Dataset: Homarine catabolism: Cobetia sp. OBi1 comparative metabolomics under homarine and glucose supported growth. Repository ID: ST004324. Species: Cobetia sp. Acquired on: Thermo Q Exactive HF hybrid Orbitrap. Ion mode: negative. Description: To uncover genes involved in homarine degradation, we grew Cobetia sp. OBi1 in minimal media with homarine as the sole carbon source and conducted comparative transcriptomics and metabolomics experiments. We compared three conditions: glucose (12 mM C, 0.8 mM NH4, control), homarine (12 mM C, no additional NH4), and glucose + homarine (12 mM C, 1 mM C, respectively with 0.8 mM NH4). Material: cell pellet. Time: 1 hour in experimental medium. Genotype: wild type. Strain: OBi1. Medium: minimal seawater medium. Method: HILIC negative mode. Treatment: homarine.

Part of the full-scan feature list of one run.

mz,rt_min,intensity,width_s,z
111.008,2.51,2.9e4,9,-
234.921,2.51,2.9e4,38,-
97.028,2.51,2.7e4,25,-
212.132,2.53,5.4e4,41,-
210.913,2.53,2.9e4,47,-
241.073,2.53,2.6e4,8,-
313.931,2.55,1.0e5,167,-
72.008,2.56,1.3e5,112,-
125.899,2.56,6.7e4,29,-
298.957,2.56,5.1e4,17,-
311.902,2.56,4.8e4,20,-
234.932,2.56,4.7e4,47,-
127.896,2.56,3.8e4,82,-
146.097,2.56,3.6e4,30,-
292.892,2.58,9.6e4,137,-
155.946,2.58,7.8e4,86,-
95.984,2.58,4.0e4,9,-
376.934,2.58,3.1e4,14,-
326.188,2.60,2.9e4,14,-
171.067,2.61,1.2e5,5,-
186.078,2.61,1.0e5,5,-
175.062,2.61,7.6e4,7,-
146.072,2.61,7.1e4,7,-
190.073,2.61,4.3e4,26,-
138.030,2.61,3.5e4,41,-
200.094,2.61,3.0e4,12,-
146.965,2.63,2.7e4,45,-
130.040,2.65,2.1e5,6,-
118.040,2.65,1.9e5,6,-
133.051,2.65,1.6e5,6,-
131.035,2.65,1.4e5,6,-
157.051,2.65,1.3e5,7,-
90.009,2.65,1.3e5,7,-
61.998,2.65,1.2e5,42,-
177.078,2.65,9.2e4,5,-
144.056,2.65,8.9e4,9,-
89.013,2.65,6.0e4,7,-
202.073,2.65,5.9e4,6,-
212.016,2.65,4.5e4,14,-
119.060,2.65,3.7e4,16,-
